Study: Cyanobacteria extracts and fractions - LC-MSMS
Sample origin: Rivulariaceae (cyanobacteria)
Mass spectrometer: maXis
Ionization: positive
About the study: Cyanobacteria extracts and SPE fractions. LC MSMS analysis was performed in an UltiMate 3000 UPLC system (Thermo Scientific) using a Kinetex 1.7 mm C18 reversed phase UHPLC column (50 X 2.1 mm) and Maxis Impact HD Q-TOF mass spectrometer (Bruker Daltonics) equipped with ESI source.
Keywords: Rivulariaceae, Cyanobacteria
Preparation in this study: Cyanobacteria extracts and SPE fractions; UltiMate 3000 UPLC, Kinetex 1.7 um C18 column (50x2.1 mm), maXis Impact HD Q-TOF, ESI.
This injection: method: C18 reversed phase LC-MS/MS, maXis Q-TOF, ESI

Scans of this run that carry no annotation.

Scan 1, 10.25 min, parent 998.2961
149.020 Th, 42
167.033 Th, 54
223.046 Th, 141
225.026 Th, 59
239.078 Th, 58
266.984 Th, 41
281.037 Th, 115
284.997 Th, 120
297.070 Th, 74
299.050 Th, 330
300.050 Th, 78
301.047 Th, 42
341.008 Th, 96
342.008 Th, 31
355.061 Th, 999
356.061 Th, 342
357.059 Th, 186
358.059 Th, 47
359.019 Th, 339
360.021 Th, 105
361.018 Th, 61
371.093 Th, 488
372.094 Th, 172
373.087 Th, 100
415.031 Th, 54
429.083 Th, 367
430.084 Th, 152
431.081 Th, 90
445.115 Th, 178
446.115 Th, 78
447.112 Th, 52
503.103 Th, 66
504.104 Th, 31

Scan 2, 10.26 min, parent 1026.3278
149.019 Th, 50
167.032 Th, 45
221.066 Th, 60
225.024 Th, 70
239.078 Th, 130
281.037 Th, 64
299.049 Th, 185
300.050 Th, 52
355.060 Th, 188
356.061 Th, 86
359.022 Th, 108
371.093 Th, 50
415.030 Th, 50
429.083 Th, 115
430.086 Th, 66
433.070 Th, 123
467.099 Th, 244
468.099 Th, 120
469.097 Th, 75
503.102 Th, 52
507.091 Th, 272
508.093 Th, 99
509.088 Th, 84
541.118 Th, 999
542.120 Th, 472
543.119 Th, 291
544.117 Th, 125
581.114 Th, 96
582.112 Th, 59
615.140 Th, 303
616.141 Th, 166
617.140 Th, 121
689.160 Th, 45
1022.228 Th, 52
1023.230 Th, 108
1024.227 Th, 64

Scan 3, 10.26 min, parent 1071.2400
433.070 Th, 140
434.070 Th, 45
467.097 Th, 209
468.100 Th, 95
469.098 Th, 53
507.091 Th, 394
508.092 Th, 173
509.090 Th, 102
541.119 Th, 999
542.120 Th, 498
543.116 Th, 299
544.118 Th, 90
581.111 Th, 147
582.112 Th, 74
583.111 Th, 37
615.140 Th, 294
616.140 Th, 180
617.139 Th, 100
618.140 Th, 39
689.160 Th, 45
1003.252 Th, 780
1004.253 Th, 693
1005.251 Th, 616
1006.251 Th, 345
1007.249 Th, 146
1008.252 Th, 74

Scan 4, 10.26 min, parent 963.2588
147.040 Th, 105
149.020 Th, 244
167.033 Th, 251
207.013 Th, 64
221.066 Th, 298
225.025 Th, 355
226.026 Th, 78
239.078 Th, 627
240.079 Th, 121
241.076 Th, 63
281.038 Th, 368
282.037 Th, 80
284.996 Th, 141
295.089 Th, 91
299.049 Th, 999
300.050 Th, 300
301.047 Th, 145
341.008 Th, 236
342.008 Th, 93
344.967 Th, 65
355.061 Th, 806
356.062 Th, 288
357.058 Th, 115
359.020 Th, 707
360.019 Th, 223
361.018 Th, 156
415.030 Th, 344
416.030 Th, 124
417.028 Th, 95
418.992 Th, 61
429.083 Th, 503
430.083 Th, 240
431.079 Th, 124
503.103 Th, 198
504.103 Th, 91
505.100 Th, 61

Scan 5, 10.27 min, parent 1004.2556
149.020 Th, 82
167.031 Th, 72
223.046 Th, 165
225.041 Th, 84
281.038 Th, 119
284.996 Th, 159
285.999 Th, 76
286.993 Th, 86
297.072 Th, 113
299.050 Th, 411
300.050 Th, 208
301.047 Th, 185
341.009 Th, 135
343.007 Th, 80
355.061 Th, 999
356.062 Th, 700
357.059 Th, 809
358.059 Th, 273
359.020 Th, 398
359.055 Th, 93
360.019 Th, 235
361.018 Th, 294
362.018 Th, 93
371.092 Th, 460
372.094 Th, 347
373.090 Th, 409
374.090 Th, 129
429.083 Th, 279
430.083 Th, 284
431.082 Th, 370
432.082 Th, 144
445.114 Th, 112
446.117 Th, 126
447.112 Th, 153
505.102 Th, 82
1004.252 Th, 837

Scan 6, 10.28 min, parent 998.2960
149.020 Th, 44
167.032 Th, 52
223.046 Th, 146
225.025 Th, 60
239.078 Th, 52
266.985 Th, 39
281.038 Th, 114
284.996 Th, 123
285.997 Th, 31
297.071 Th, 76
299.049 Th, 328
300.051 Th, 82
301.047 Th, 49
341.008 Th, 107
342.010 Th, 33
355.061 Th, 999
356.061 Th, 341
357.059 Th, 194
358.060 Th, 38
359.019 Th, 360
360.020 Th, 113
361.018 Th, 67
371.093 Th, 480
372.093 Th, 164
373.087 Th, 107
415.031 Th, 53
429.083 Th, 350
430.083 Th, 143
431.081 Th, 90
445.115 Th, 164
446.115 Th, 74
447.112 Th, 41
503.103 Th, 60
504.104 Th, 30

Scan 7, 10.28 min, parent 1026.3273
149.021 Th, 49
167.032 Th, 63
221.066 Th, 62
225.025 Th, 78
239.079 Th, 145
281.037 Th, 66
299.048 Th, 161
300.050 Th, 69
301.049 Th, 46
341.008 Th, 46
355.061 Th, 259
356.061 Th, 79
357.058 Th, 53
359.021 Th, 126
360.020 Th, 58
429.085 Th, 99
430.086 Th, 65
431.080 Th, 75
433.072 Th, 113
467.098 Th, 250
468.098 Th, 100
469.098 Th, 67
507.090 Th, 235
508.092 Th, 116
509.089 Th, 59
541.119 Th, 999
542.119 Th, 447
543.118 Th, 346
544.115 Th, 104
581.109 Th, 115
615.138 Th, 323
616.139 Th, 148
617.138 Th, 111
1022.223 Th, 57
1023.228 Th, 107
1024.223 Th, 83

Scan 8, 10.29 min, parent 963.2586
73.011 Th, 60
147.040 Th, 126
149.020 Th, 267
167.032 Th, 256
207.014 Th, 75
221.067 Th, 305
222.069 Th, 62
225.025 Th, 367
226.025 Th, 81
239.078 Th, 621
240.079 Th, 115
241.075 Th, 74
281.037 Th, 318
282.037 Th, 72
284.997 Th, 149
295.090 Th, 91
299.049 Th, 999
300.049 Th, 242
301.048 Th, 128
341.007 Th, 188
342.008 Th, 81
344.968 Th, 77
355.061 Th, 712
356.062 Th, 288
357.060 Th, 110
359.020 Th, 689
360.020 Th, 219
361.016 Th, 134
415.029 Th, 296
416.031 Th, 112
417.029 Th, 68
429.083 Th, 456
430.084 Th, 201
431.082 Th, 109
503.105 Th, 166
504.106 Th, 87

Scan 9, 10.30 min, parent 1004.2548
149.020 Th, 71
167.032 Th, 77
223.046 Th, 218
225.030 Th, 90
281.037 Th, 116
284.997 Th, 172
285.997 Th, 87
286.996 Th, 85
297.070 Th, 98
299.050 Th, 408
300.050 Th, 176
301.048 Th, 207
341.008 Th, 103
342.009 Th, 75
343.005 Th, 101
355.061 Th, 999
356.061 Th, 712
357.059 Th, 775
358.059 Th, 238
359.020 Th, 336
359.056 Th, 96
360.020 Th, 234
361.017 Th, 236
371.092 Th, 445
372.093 Th, 316
373.090 Th, 375
374.090 Th, 143
429.082 Th, 316
430.083 Th, 256
431.081 Th, 343
432.082 Th, 149
445.114 Th, 144
446.116 Th, 110
447.113 Th, 149
505.103 Th, 70
1004.252 Th, 590

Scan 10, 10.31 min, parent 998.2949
149.019 Th, 45
167.032 Th, 45
223.046 Th, 145
225.026 Th, 60
239.078 Th, 47
266.986 Th, 39
281.037 Th, 111
284.996 Th, 131
297.069 Th, 81
299.049 Th, 326
300.050 Th, 77
301.048 Th, 41
341.008 Th, 104
355.060 Th, 999
356.061 Th, 334
357.059 Th, 191
358.059 Th, 40
359.019 Th, 340
360.020 Th, 113
361.018 Th, 68
371.092 Th, 461
372.093 Th, 164
373.088 Th, 94
415.029 Th, 52
429.083 Th, 348
430.083 Th, 145
431.081 Th, 102
445.114 Th, 169
446.116 Th, 72
447.111 Th, 49
503.104 Th, 60
504.103 Th, 32

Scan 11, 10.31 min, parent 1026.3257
149.020 Th, 40
221.063 Th, 42
239.077 Th, 83
284.999 Th, 41
299.049 Th, 83
355.059 Th, 161
356.060 Th, 75
359.021 Th, 99
360.020 Th, 41
371.090 Th, 38
415.027 Th, 39
429.085 Th, 45
433.070 Th, 131
434.068 Th, 38
467.099 Th, 293
468.098 Th, 123
469.096 Th, 93
507.090 Th, 299
508.090 Th, 135
509.088 Th, 65
541.118 Th, 999
542.120 Th, 577
543.119 Th, 401
544.118 Th, 103
545.111 Th, 42
581.113 Th, 128
582.108 Th, 48
583.110 Th, 51
615.143 Th, 279
616.139 Th, 187
617.138 Th, 120
618.134 Th, 43
689.160 Th, 49
1022.225 Th, 161
1023.223 Th, 390
1024.222 Th, 327

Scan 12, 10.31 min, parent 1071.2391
433.071 Th, 127
434.073 Th, 52
467.097 Th, 212
468.098 Th, 104
469.097 Th, 76
507.091 Th, 389
508.092 Th, 171
509.090 Th, 98
541.118 Th, 999
542.120 Th, 480
543.117 Th, 264
544.116 Th, 73
581.112 Th, 103
582.113 Th, 67
583.111 Th, 39
615.138 Th, 312
616.140 Th, 194
617.140 Th, 104
618.137 Th, 43
689.159 Th, 39
1003.252 Th, 708
1004.252 Th, 685
1005.251 Th, 611
1006.251 Th, 366
1007.249 Th, 131
1008.247 Th, 65
1067.213 Th, 37

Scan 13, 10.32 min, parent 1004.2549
149.019 Th, 80
223.048 Th, 177
224.046 Th, 94
225.028 Th, 105
281.037 Th, 127
284.997 Th, 185
285.997 Th, 76
286.994 Th, 80
297.071 Th, 86
299.050 Th, 428
300.051 Th, 245
301.046 Th, 219
341.008 Th, 128
343.006 Th, 132
355.060 Th, 999
356.062 Th, 722
357.060 Th, 878
358.058 Th, 231
359.019 Th, 363
360.019 Th, 235
361.017 Th, 318
362.019 Th, 89
371.092 Th, 404
372.094 Th, 362
373.089 Th, 414
374.091 Th, 150
375.080 Th, 82
429.084 Th, 300
430.084 Th, 243
431.082 Th, 356
432.081 Th, 165
445.117 Th, 109
446.115 Th, 125
447.112 Th, 145
448.113 Th, 82
1004.249 Th, 601

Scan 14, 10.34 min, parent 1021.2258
149.020 Th, 38
167.034 Th, 27
221.065 Th, 60
225.025 Th, 42
239.079 Th, 53
281.039 Th, 35
285.024 Th, 37
299.052 Th, 61
300.052 Th, 32
355.062 Th, 88
356.062 Th, 25
359.020 Th, 66
360.017 Th, 27
415.025 Th, 50
429.081 Th, 72
430.084 Th, 36
433.075 Th, 79
434.070 Th, 35
467.096 Th, 330
468.099 Th, 31
469.093 Th, 40
507.090 Th, 330
508.090 Th, 49
541.117 Th, 760
542.117 Th, 343
543.119 Th, 86
581.112 Th, 72
582.118 Th, 37
615.141 Th, 323
616.137 Th, 138
689.158 Th, 86
690.152 Th, 29
691.158 Th, 31
764.179 Th, 30
1019.232 Th, 229
1021.225 Th, 999

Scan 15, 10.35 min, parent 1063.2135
80.913 Th, 81
135.999 Th, 31
239.079 Th, 57
299.047 Th, 47
300.043 Th, 39
301.042 Th, 40
355.058 Th, 139
356.065 Th, 48
357.054 Th, 54
372.090 Th, 40
402.978 Th, 31
432.072 Th, 36
467.098 Th, 59
475.001 Th, 36
491.054 Th, 59
507.088 Th, 37
536.973 Th, 43
563.080 Th, 33
579.109 Th, 41
581.102 Th, 36
924.124 Th, 38
929.233 Th, 146
930.229 Th, 123
931.234 Th, 96
932.230 Th, 91
992.195 Th, 35
1003.252 Th, 999
1004.032 Th, 31
1004.248 Th, 926
1005.248 Th, 665
1006.246 Th, 362
1006.562 Th, 33
1007.251 Th, 232
1008.245 Th, 99
1063.219 Th, 796

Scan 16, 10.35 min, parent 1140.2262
467.096 Th, 48
507.090 Th, 45
541.121 Th, 60
542.122 Th, 48
543.117 Th, 43
1003.248 Th, 999
1004.251 Th, 846
1005.249 Th, 697
1006.248 Th, 469
1007.245 Th, 233
1008.246 Th, 78
1009.244 Th, 41

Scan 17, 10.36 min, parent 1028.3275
136.974 Th, 45
167.033 Th, 47
239.078 Th, 61
285.028 Th, 48
299.047 Th, 55
355.062 Th, 69
356.062 Th, 39
359.027 Th, 41
359.049 Th, 46
360.040 Th, 51
371.096 Th, 47
433.070 Th, 88
434.073 Th, 49
467.096 Th, 290
468.102 Th, 141
469.095 Th, 132
507.090 Th, 419
508.095 Th, 134
509.091 Th, 95
541.119 Th, 999
542.120 Th, 556
543.117 Th, 387
544.119 Th, 119
545.114 Th, 60
581.114 Th, 112
582.110 Th, 45
615.141 Th, 326
616.140 Th, 202
617.140 Th, 171
618.140 Th, 70
619.139 Th, 46
689.170 Th, 77
690.164 Th, 85
691.165 Th, 116
1024.235 Th, 66
1025.221 Th, 84

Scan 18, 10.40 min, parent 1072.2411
134.994 Th, 49
359.045 Th, 37
433.071 Th, 98
434.073 Th, 55
435.066 Th, 31
467.100 Th, 126
468.100 Th, 72
469.096 Th, 76
507.090 Th, 327
508.091 Th, 136
509.084 Th, 70
510.089 Th, 31
541.118 Th, 999
542.122 Th, 431
543.118 Th, 293
544.117 Th, 91
545.109 Th, 50
581.111 Th, 108
582.106 Th, 64
615.140 Th, 266
616.140 Th, 133
617.139 Th, 105
618.132 Th, 35
689.162 Th, 59
981.097 Th, 31
982.097 Th, 38
983.104 Th, 33
1003.250 Th, 655
1004.254 Th, 581
1005.254 Th, 502
1006.251 Th, 355
1007.249 Th, 137
1008.254 Th, 68
1068.203 Th, 35
1069.227 Th, 40

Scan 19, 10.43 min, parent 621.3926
142.912 Th, 321
158.940 Th, 22
186.939 Th, 24
200.930 Th, 22
216.905 Th, 35
267.932 Th, 21
287.933 Th, 26
288.931 Th, 25
289.926 Th, 34
292.923 Th, 23
309.939 Th, 60
311.940 Th, 53
329.948 Th, 31
331.945 Th, 36
333.943 Th, 24
349.952 Th, 24
373.953 Th, 36
393.962 Th, 66
413.970 Th, 106
415.972 Th, 87
455.980 Th, 96
457.989 Th, 28
475.992 Th, 112
477.985 Th, 117
478.961 Th, 22
485.105 Th, 37
519.272 Th, 21
540.005 Th, 454
541.013 Th, 50
553.365 Th, 21
553.451 Th, 22
558.018 Th, 135
619.388 Th, 51
619.441 Th, 46
619.656 Th, 22
621.392 Th, 999

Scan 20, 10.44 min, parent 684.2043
73.011 Th, 116
91.024 Th, 51
147.039 Th, 101
149.020 Th, 190
167.033 Th, 214
207.012 Th, 95
221.066 Th, 209
222.067 Th, 48
225.025 Th, 335
226.027 Th, 75
239.078 Th, 393
240.080 Th, 94
241.077 Th, 51
266.985 Th, 81
281.038 Th, 91
284.996 Th, 222
285.996 Th, 60
299.048 Th, 213
300.052 Th, 76
341.008 Th, 294
342.007 Th, 95
343.004 Th, 72
355.060 Th, 588
356.060 Th, 200
357.057 Th, 107
359.019 Th, 999
360.020 Th, 341
361.017 Th, 194
400.978 Th, 73
401.979 Th, 46
418.988 Th, 101
419.990 Th, 52
429.083 Th, 488
430.081 Th, 233
431.082 Th, 134
475.000 Th, 48

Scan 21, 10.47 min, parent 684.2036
73.011 Th, 106
147.040 Th, 88
149.020 Th, 188
167.032 Th, 185
207.013 Th, 92
221.066 Th, 196
222.067 Th, 46
223.046 Th, 70
225.025 Th, 309
226.025 Th, 76
239.078 Th, 382
240.079 Th, 99
241.077 Th, 44
266.983 Th, 72
281.037 Th, 99
284.995 Th, 195
285.997 Th, 41
295.089 Th, 57
299.048 Th, 268
300.050 Th, 65
301.046 Th, 38
341.007 Th, 358
342.007 Th, 111
343.004 Th, 77
355.060 Th, 611
356.060 Th, 195
357.059 Th, 103
359.019 Th, 999
360.020 Th, 313
361.017 Th, 184
400.976 Th, 67
418.988 Th, 118
429.083 Th, 616
430.083 Th, 283
431.080 Th, 148
489.049 Th, 42

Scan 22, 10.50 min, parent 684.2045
73.010 Th, 108
91.024 Th, 42
147.040 Th, 86
149.020 Th, 206
167.032 Th, 221
207.013 Th, 94
221.066 Th, 224
222.068 Th, 49
223.046 Th, 65
225.025 Th, 341
226.026 Th, 66
239.078 Th, 420
240.080 Th, 101
241.077 Th, 49
266.985 Th, 71
281.037 Th, 105
284.996 Th, 224
285.996 Th, 66
299.050 Th, 275
300.049 Th, 67
341.008 Th, 373
342.010 Th, 121
343.003 Th, 82
355.061 Th, 612
356.061 Th, 181
357.058 Th, 112
359.020 Th, 999
360.020 Th, 329
361.018 Th, 190
400.978 Th, 73
418.988 Th, 105
419.990 Th, 42
429.082 Th, 578
430.083 Th, 246
431.081 Th, 153
474.999 Th, 44

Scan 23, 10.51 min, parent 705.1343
158.939 Th, 84
224.010 Th, 28
226.932 Th, 324
362.917 Th, 79
439.198 Th, 29
495.267 Th, 88
496.271 Th, 31
551.331 Th, 70
552.331 Th, 37
607.392 Th, 90
635.145 Th, 43
636.163 Th, 36
639.405 Th, 103
663.449 Th, 83
703.527 Th, 37
705.132 Th, 999

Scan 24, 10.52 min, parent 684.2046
73.011 Th, 103
147.040 Th, 93
149.020 Th, 171
167.032 Th, 200
207.013 Th, 81
221.066 Th, 235
222.067 Th, 53
223.046 Th, 78
225.025 Th, 318
226.025 Th, 68
227.022 Th, 37
239.078 Th, 420
240.079 Th, 95
241.076 Th, 42
266.984 Th, 73
281.037 Th, 101
284.996 Th, 188
285.997 Th, 46
295.090 Th, 44
299.048 Th, 240
300.050 Th, 65
341.008 Th, 392
342.008 Th, 121
343.004 Th, 74
355.060 Th, 547
356.061 Th, 202
357.058 Th, 97
359.019 Th, 999
360.020 Th, 305
361.017 Th, 192
400.977 Th, 71
418.988 Th, 105
429.082 Th, 539
430.083 Th, 234
431.080 Th, 135
474.999 Th, 47

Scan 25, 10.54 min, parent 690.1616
73.011 Th, 65
149.020 Th, 126
167.032 Th, 106
221.067 Th, 76
223.064 Th, 71
225.025 Th, 115
226.025 Th, 66
227.023 Th, 96
239.078 Th, 125
240.079 Th, 102
241.076 Th, 119
242.075 Th, 57
284.996 Th, 63
299.050 Th, 61
300.051 Th, 95
301.047 Th, 97
341.007 Th, 78
342.008 Th, 72
343.005 Th, 130
344.004 Th, 72
355.061 Th, 90
356.062 Th, 141
357.058 Th, 220
358.060 Th, 155
359.019 Th, 188
360.019 Th, 240
361.017 Th, 391
362.019 Th, 265
363.017 Th, 89
420.987 Th, 58
430.083 Th, 128
431.080 Th, 232
432.081 Th, 240
433.078 Th, 105
621.394 Th, 54
690.161 Th, 999

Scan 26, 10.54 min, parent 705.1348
158.938 Th, 143
200.932 Th, 80
226.934 Th, 370
355.060 Th, 48
356.960 Th, 30
362.914 Th, 53
371.098 Th, 39
495.265 Th, 131
496.260 Th, 29
551.324 Th, 87
552.333 Th, 50
553.354 Th, 37
567.375 Th, 29
569.495 Th, 34
607.392 Th, 106
608.384 Th, 44
636.406 Th, 29
639.400 Th, 84
664.456 Th, 57
705.134 Th, 999

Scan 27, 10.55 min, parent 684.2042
73.011 Th, 119
91.025 Th, 53
147.040 Th, 87
149.020 Th, 195
167.032 Th, 208
207.013 Th, 85
221.066 Th, 223
222.066 Th, 53
223.047 Th, 74
225.025 Th, 343
226.026 Th, 56
239.078 Th, 416
240.079 Th, 107
241.075 Th, 50
266.984 Th, 81
281.037 Th, 97
284.997 Th, 220
285.997 Th, 49
295.089 Th, 43
299.049 Th, 270
300.051 Th, 66
341.008 Th, 386
342.008 Th, 125
343.003 Th, 76
355.060 Th, 568
356.060 Th, 204
357.058 Th, 112
359.019 Th, 999
360.020 Th, 350
361.018 Th, 174
362.018 Th, 44
400.977 Th, 88
418.988 Th, 93
429.082 Th, 552
430.084 Th, 260
431.080 Th, 150

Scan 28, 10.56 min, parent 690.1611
73.011 Th, 223
147.040 Th, 186
149.018 Th, 376
167.032 Th, 362
168.033 Th, 175
221.066 Th, 238
223.064 Th, 195
225.026 Th, 343
226.026 Th, 247
227.023 Th, 278
239.077 Th, 477
240.078 Th, 444
241.075 Th, 480
284.998 Th, 198
286.996 Th, 191
299.047 Th, 186
301.049 Th, 280
343.004 Th, 329
344.005 Th, 279
355.061 Th, 268
356.061 Th, 479
357.058 Th, 615
358.059 Th, 426
359.019 Th, 346
359.055 Th, 255
360.019 Th, 700
361.018 Th, 934
362.018 Th, 776
363.016 Th, 373
420.988 Th, 185
430.081 Th, 414
431.080 Th, 807
432.081 Th, 700
433.081 Th, 285
621.391 Th, 335
690.160 Th, 999

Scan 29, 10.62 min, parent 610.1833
73.011 Th, 68
90.943 Th, 52
149.018 Th, 123
165.063 Th, 36
167.033 Th, 225
200.931 Th, 181
221.066 Th, 145
223.053 Th, 41
225.027 Th, 93
239.076 Th, 304
240.079 Th, 62
241.077 Th, 39
266.988 Th, 90
267.983 Th, 67
268.991 Th, 42
281.036 Th, 274
282.038 Th, 70
282.262 Th, 41
284.997 Th, 199
285.998 Th, 117
295.088 Th, 45
299.049 Th, 311
300.047 Th, 40
326.955 Th, 44
344.967 Th, 75
355.060 Th, 999
356.059 Th, 290
357.064 Th, 159
400.979 Th, 62
401.971 Th, 45
415.024 Th, 64
416.029 Th, 65
418.992 Th, 157
419.989 Th, 94
607.385 Th, 52
607.436 Th, 44

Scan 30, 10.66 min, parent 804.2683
237.062 Th, 999
238.063 Th, 232
239.060 Th, 116
311.086 Th, 92
734.669 Th, 50
735.672 Th, 41

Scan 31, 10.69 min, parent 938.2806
149.021 Th, 75
167.032 Th, 76
221.067 Th, 44
223.046 Th, 122
225.030 Th, 52
237.063 Th, 507
238.064 Th, 140
239.075 Th, 109
281.037 Th, 92
284.998 Th, 109
297.070 Th, 82
299.049 Th, 341
300.052 Th, 89
301.051 Th, 42
311.086 Th, 54
341.007 Th, 112
355.061 Th, 999
356.062 Th, 370
357.059 Th, 180
358.058 Th, 68
359.019 Th, 338
360.020 Th, 99
361.018 Th, 55
371.093 Th, 532
372.094 Th, 181
373.089 Th, 123
415.032 Th, 67
429.082 Th, 376
430.082 Th, 175
431.082 Th, 87
445.113 Th, 146
446.118 Th, 64
447.112 Th, 40
491.060 Th, 45
503.106 Th, 43
809.221 Th, 38

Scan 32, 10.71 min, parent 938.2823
149.020 Th, 45
167.032 Th, 40
221.066 Th, 39
223.046 Th, 125
225.025 Th, 53
237.063 Th, 551
238.063 Th, 138
239.076 Th, 89
266.985 Th, 38
281.038 Th, 118
284.997 Th, 140
297.069 Th, 72
299.050 Th, 300
300.049 Th, 81
301.047 Th, 38
311.087 Th, 33
341.008 Th, 93
342.009 Th, 33
355.060 Th, 999
356.060 Th, 338
357.059 Th, 174
358.061 Th, 45
359.019 Th, 335
360.019 Th, 91
361.016 Th, 74
371.092 Th, 400
372.092 Th, 126
373.084 Th, 84
415.031 Th, 53
429.083 Th, 352
430.083 Th, 146
431.081 Th, 102
445.114 Th, 134
446.115 Th, 47
491.058 Th, 33
503.104 Th, 41

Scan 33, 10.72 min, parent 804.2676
237.062 Th, 999
238.064 Th, 200
239.061 Th, 110
311.087 Th, 79
734.665 Th, 91
735.668 Th, 38

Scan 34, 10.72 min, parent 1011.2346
225.017 Th, 35
373.063 Th, 112
447.085 Th, 615
448.087 Th, 190
449.084 Th, 135
467.098 Th, 130
468.098 Th, 54
521.109 Th, 162
522.111 Th, 55
523.102 Th, 42
541.118 Th, 429
542.119 Th, 218
543.120 Th, 139
544.120 Th, 57
615.137 Th, 137
616.139 Th, 78
617.136 Th, 51
943.247 Th, 999
944.249 Th, 997
945.248 Th, 787
946.245 Th, 399
947.243 Th, 172
948.245 Th, 62

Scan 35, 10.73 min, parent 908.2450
167.031 Th, 39
223.046 Th, 247
224.047 Th, 62
225.027 Th, 85
266.982 Th, 34
281.037 Th, 121
282.038 Th, 38
284.997 Th, 130
297.071 Th, 122
298.072 Th, 46
299.049 Th, 388
300.050 Th, 107
301.047 Th, 71
341.006 Th, 121
355.060 Th, 999
356.062 Th, 381
357.060 Th, 189
358.056 Th, 30
359.020 Th, 313
360.019 Th, 111
361.017 Th, 50
371.093 Th, 518
372.094 Th, 186
373.086 Th, 136
429.084 Th, 305
430.084 Th, 114
431.082 Th, 72
445.113 Th, 174
446.117 Th, 62
447.114 Th, 39

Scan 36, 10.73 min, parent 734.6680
115.087 Th, 9
226.934 Th, 10
391.350 Th, 18
734.667 Th, 999

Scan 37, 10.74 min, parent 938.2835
73.010 Th, 38
149.020 Th, 49
167.033 Th, 47
221.066 Th, 36
223.045 Th, 131
225.025 Th, 77
237.062 Th, 574
238.063 Th, 146
239.073 Th, 82
266.983 Th, 37
281.038 Th, 94
284.996 Th, 142
297.068 Th, 67
299.049 Th, 299
300.050 Th, 82
301.048 Th, 44
311.087 Th, 40
341.009 Th, 110
342.008 Th, 40
355.060 Th, 999
356.061 Th, 328
357.058 Th, 192
358.059 Th, 50
359.019 Th, 353
360.020 Th, 94
361.017 Th, 71
371.092 Th, 438
372.093 Th, 134
373.085 Th, 91
415.031 Th, 51
429.082 Th, 398
430.084 Th, 154
431.080 Th, 95
445.115 Th, 163
446.115 Th, 58
503.103 Th, 40

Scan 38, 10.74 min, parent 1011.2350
225.019 Th, 32
299.041 Th, 40
373.063 Th, 152
447.086 Th, 553
448.087 Th, 189
449.085 Th, 93
467.097 Th, 123
468.097 Th, 55
469.096 Th, 32
521.108 Th, 126
522.108 Th, 60
523.105 Th, 42
541.118 Th, 466
542.121 Th, 257
543.116 Th, 126
544.119 Th, 35
615.139 Th, 128
616.142 Th, 69
617.138 Th, 43
943.246 Th, 999
944.247 Th, 931
945.247 Th, 745
946.245 Th, 406
947.244 Th, 169
948.245 Th, 52

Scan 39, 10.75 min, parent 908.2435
167.032 Th, 33
223.045 Th, 255
224.046 Th, 67
225.026 Th, 73
266.986 Th, 47
281.037 Th, 115
282.038 Th, 33
284.996 Th, 140
297.069 Th, 136
298.068 Th, 43
299.050 Th, 387
300.050 Th, 124
301.047 Th, 39
341.007 Th, 114
355.060 Th, 999
356.061 Th, 314
357.059 Th, 205
358.057 Th, 43
359.019 Th, 302
360.018 Th, 93
361.014 Th, 71
371.091 Th, 445
372.093 Th, 185
373.087 Th, 102
415.030 Th, 38
429.083 Th, 316
430.082 Th, 120
431.080 Th, 62
445.114 Th, 156
446.117 Th, 60

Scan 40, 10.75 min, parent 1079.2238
447.084 Th, 32
943.247 Th, 999
944.248 Th, 882
945.246 Th, 748
946.246 Th, 393
947.243 Th, 150
948.243 Th, 46
